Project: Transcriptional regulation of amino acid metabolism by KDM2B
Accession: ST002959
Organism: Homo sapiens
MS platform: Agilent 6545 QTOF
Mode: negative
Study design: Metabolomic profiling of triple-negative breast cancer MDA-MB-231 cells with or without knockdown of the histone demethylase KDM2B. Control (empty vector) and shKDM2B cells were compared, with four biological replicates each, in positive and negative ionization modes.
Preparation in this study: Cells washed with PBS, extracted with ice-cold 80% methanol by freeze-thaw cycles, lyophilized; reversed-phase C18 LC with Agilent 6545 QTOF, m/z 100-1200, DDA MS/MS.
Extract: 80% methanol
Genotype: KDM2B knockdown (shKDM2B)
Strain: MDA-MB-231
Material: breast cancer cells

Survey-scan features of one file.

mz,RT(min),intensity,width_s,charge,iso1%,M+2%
201.0762,6.26,8.4e4,79,-,-,-
164.8350,6.27,1.3e5,51,-,-,-
170.8698,6.28,6.3e4,35,-,-,-
188.0217,6.28,4.4e4,76,-,-,-
905.4756,6.29,1.1e5,4,1,54,16
188.9323,6.29,1.0e5,61,-,-,-
176.0240,6.29,5.6e4,12,-,-,-
462.1144,6.32,5.7e4,4,1,18,-
232.0467,6.32,5.7e4,37,-,-,-
443.1704,6.36,5.4e4,3,1,23,31
287.1252,6.36,4.6e4,3,-,-,-
233.0430,6.36,4.2e4,25,-,-,-
452.0967,6.39,7.9e4,4,1,22,-
299.1173,6.40,5.6e4,4,1,23,-
146.0811,6.41,3.3e5,5,-,-,-
339.1024,6.49,9.8e4,4,1,17,-
699.3219,6.50,1.7e5,4,2,84,-
101.0230,6.50,1.4e5,5,-,-,-
390.1683,6.53,2.4e5,4,1,20,3
500.3093,6.53,8.2e4,4,1,36,-
302.1516,6.55,1.5e5,5,-,-,-
295.1120,6.56,7.7e4,4,1,15,-
295.0064,6.56,4.6e4,4,-,-,-
784.1511,6.56,2.6e5,10,1,33,-
231.0500,6.58,3.5e4,6,-,-,-
599.3522,6.59,8.8e4,4,1,26,7
630.7865,6.60,7.1e4,4,2,72,-
356.0922,6.61,9.4e4,4,1,15,-
243.0875,6.62,6.8e4,28,-,-,-
254.0671,6.63,4.2e4,32,-,-,-
358.1984,6.64,4.1e4,3,-,-,-
101.0230,6.67,1.4e5,249,-,-,-
228.0430,6.67,8.8e4,4,-,-,-
352.9080,6.67,4.6e4,4,1,11,97
337.9976,6.67,3.5e4,4,-,-,-
364.1884,6.68,7.7e4,4,1,24,-
706.2186,6.69,2.0e5,4,1,31,12
684.3760,6.69,5.4e4,4,2,63,-
812.3236,6.70,2.1e5,5,1,42,12
188.0921,6.72,3.5e5,4,-,-,-
396.1871,6.73,6.7e4,4,1,17,-
316.1875,6.74,4.9e4,4,-,-,-
680.3164,6.75,8.3e4,5,2,77,-
279.1481,6.75,4.4e4,4,-,-,-
402.1341,6.77,4.5e4,5,1,21,-
158.0110,6.79,5.3e4,69,-,-,-
166.9233,6.79,3.9e4,355,-,-,-
363.1121,6.81,1.1e5,4,1,18,30
334.1774,6.81,8.0e4,4,1,15,-
235.0223,6.81,6.3e4,151,-,-,-
190.0178,6.81,5.6e4,14,-,-,-
231.0500,6.81,4.1e4,11,-,-,-
154.0135,6.82,4.5e4,6,-,-,-
130.9913,6.84,7.3e4,19,-,-,-
200.0381,6.85,4.7e4,4,-,-,-
144.9908,6.87,9.5e4,5,-,-,-
270.0261,6.88,8.8e4,5,-,-,-
243.0875,6.88,6.1e4,16,-,-,-
331.1403,6.88,5.2e4,45,1,20,-
164.9264,6.91,1.0e5,18,-,-,-
230.9968,6.91,4.9e4,3,-,-,-
190.0178,6.93,5.4e4,13,-,-,-
487.1960,6.94,6.7e4,5,1,20,-
215.0923,6.95,2.9e5,43,-,-,-
241.1189,6.96,1.6e5,4,1,12,-
185.0269,7.00,2.2e5,10,1,8,-
229.1078,7.00,1.1e5,34,1,13,-
158.0812,7.04,1.5e5,5,-,-,-
257.1032,7.04,6.0e4,100,-,-,-
505.1982,7.05,9.4e4,4,1,23,-
385.2463,7.05,4.4e4,4,1,32,-
300.1934,7.06,2.3e5,4,1,16,-
145.0496,7.09,1.0e5,4,-,-,-
362.1763,7.10,2.1e5,4,1,17,4
599.3522,7.10,8.1e4,4,1,32,8
189.9308,7.11,5.3e4,3,-,-,-
764.8432,7.13,2.9e5,3,2,74,-
130.9913,7.15,7.2e4,5,-,-,-
188.9323,7.15,4.8e4,7,-,-,-
295.1121,7.15,5.6e4,4,1,18,-
190.0179,7.15,5.1e4,5,-,-,-
279.1481,7.16,1.5e5,4,1,13,36
311.1595,7.16,4.1e4,4,-,-,-
455.2521,7.17,1.8e5,5,1,24,5
158.0112,7.17,5.5e4,10,-,-,-
719.3447,7.18,6.3e4,4,2,59,-
271.1187,7.19,3.7e4,34,-,-,-
189.9308,7.20,4.9e4,8,-,-,-
348.0691,7.22,5.6e4,5,-,-,-
659.2557,7.22,3.7e4,4,1,32,-
238.0717,7.22,3.6e5,25,1,14,-
120.0443,7.22,3.9e4,25,-,-,-
463.2211,7.22,3.6e4,3,1,21,-
188.9323,7.23,4.8e4,3,-,-,-
252.0881,7.24,2.1e5,5,-,-,-
440.2142,7.24,5.9e4,4,1,21,-
585.2199,7.27,1.1e5,5,1,32,-
883.3596,7.27,3.8e4,4,1,63,-
241.1189,7.29,3.0e5,4,1,12,-
339.1023,7.29,5.2e4,4,1,15,-
626.3994,7.30,7.6e4,4,1,33,7
131.0702,7.31,1.6e5,8,-,-,-
399.2735,7.31,5.9e4,4,1,29,-
135.0440,7.31,4.4e4,4,-,-,-
239.0591,7.32,2.4e5,5,1,10,-
158.0812,7.32,2.3e5,4,-,-,-
277.1559,7.33,8.5e4,4,1,14,-
332.1657,7.33,6.7e4,4,-,-,-
323.0704,7.34,1.1e5,4,1,16,-
317.1240,7.34,8.3e4,24,-,-,-
300.1934,7.34,3.6e4,4,-,-,-
188.9323,7.36,4.9e4,7,-,-,-
168.8352,7.37,4.0e4,159,-,-,-
164.9264,7.38,1.1e5,38,-,-,-
170.8322,7.38,5.3e4,69,-,-,-
273.0169,7.39,1.3e5,50,-,-,-
605.2618,7.39,3.7e4,4,1,29,-
158.9775,7.41,9.9e4,9,1,15,-
287.1137,7.41,6.8e4,45,-,-,-
316.1878,7.43,8.5e4,4,-,-,-
375.1663,7.45,7.7e4,13,1,24,-
239.0924,7.45,4.2e4,23,-,-,-
247.0283,7.45,3.6e4,73,-,-,-
581.7373,7.47,1.2e5,4,2,58,-
131.0703,7.48,2.1e5,6,-,-,-
546.2205,7.49,8.2e4,5,2,63,-
717.8737,7.49,7.6e4,4,2,86,-
358.1986,7.50,6.8e4,4,-,-,-
285.1706,7.50,3.9e4,3,1,25,-
421.1377,7.51,1.1e5,4,1,21,-
172.0971,7.51,5.9e4,4,-,-,-
339.1023,7.52,6.5e4,4,1,17,-
254.0220,7.55,3.0e5,4,-,-,-
277.1559,7.55,2.3e5,5,1,16,-
435.2259,7.55,1.2e5,4,1,22,-
590.7678,7.57,5.9e4,4,2,71,-
225.0075,7.57,3.9e4,11,-,-,-
273.0983,7.58,1.7e5,15,-,-,-
130.9913,7.58,7.6e4,8,-,-,-
292.0492,7.59,3.9e4,88,-,-,-
187.0605,7.61,7.9e4,6,-,-,-
334.1774,7.62,1.1e5,4,1,20,-
170.9864,7.63,3.8e4,26,-,-,-
451.2206,7.63,3.5e4,5,1,30,-
780.8533,7.64,1.2e5,5,2,88,-
177.0206,7.66,8.5e4,3,-,-,-
644.3531,7.66,3.4e4,4,1,36,-
351.1022,7.67,1.8e5,4,1,19,-
236.0381,7.67,5.6e4,3,-,-,-
481.2132,7.67,1.1e5,4,1,35,-
171.0653,7.67,7.2e4,9,-,-,-
588.2901,7.67,6.3e4,4,1,30,73
127.0752,7.67,5.0e4,5,-,-,-
484.2412,7.68,6.2e4,5,1,25,-
301.1292,7.68,4.0e4,123,-,-,-
159.0654,7.70,2.1e5,5,1,8,-
192.0657,7.70,1.4e5,5,-,-,-
334.9974,7.71,3.7e4,35,-,-,-
586.2519,7.72,4.9e4,5,2,67,-
339.1023,7.73,1.2e5,5,1,18,-
664.3469,7.74,3.5e4,4,1,36,-
207.0117,7.76,1.5e5,6,-,-,-
188.9974,7.76,6.0e4,26,-,-,-
163.0412,7.76,4.6e4,5,-,-,-
373.2091,7.77,1.6e5,5,1,23,-
277.0499,7.77,1.0e5,43,-,-,-
364.1883,7.77,5.3e4,5,1,20,-
379.0974,7.78,2.2e5,4,1,18,-
401.0788,7.78,1.0e5,5,1,19,-
172.0971,7.78,9.9e4,5,-,-,-
874.8860,7.78,8.4e4,5,2,87,-
431.0705,7.78,7.5e4,4,1,18,-
396.0874,7.78,7.1e4,4,-,-,-
391.0510,7.78,5.0e4,5,1,24,29
478.0147,7.78,4.8e4,5,1,33,-
439.1163,7.78,4.6e4,5,-,-,-
206.0325,7.78,3.9e4,117,-,-,-
127.0001,7.78,3.8e4,52,-,-,-
522.2390,7.79,2.9e5,4,1,25,-
355.0733,7.79,2.8e5,5,1,20,-
433.0172,7.79,1.3e5,5,1,24,24
275.0577,7.79,8.4e4,41,-,-,-
417.0444,7.79,8.2e4,5,1,17,-
598.3583,7.79,5.1e4,4,1,30,-
131.0124,7.80,7.7e4,5,-,-,-
190.0178,7.80,6.2e4,35,-,-,-
188.0217,7.80,4.5e4,182,-,-,-
159.0071,7.81,1.1e5,7,-,-,-
815.3789,7.81,4.2e4,4,2,93,-
950.5405,7.83,1.8e5,5,2,110,-
973.5415,7.83,1.1e5,5,2,98,-
927.5336,7.83,4.8e4,5,2,92,-
945.5233,7.83,3.9e4,4,2,122,-
275.1041,7.86,2.0e5,3,-,-,-
441.2278,7.87,2.4e5,4,1,21,29
165.0545,7.87,1.1e5,5,-,-,-
451.2569,7.87,9.2e4,3,1,20,-
371.2302,7.87,5.2e4,4,1,19,-
473.2387,7.87,4.7e4,5,1,37,-
329.1613,7.87,4.6e4,7,1,22,-
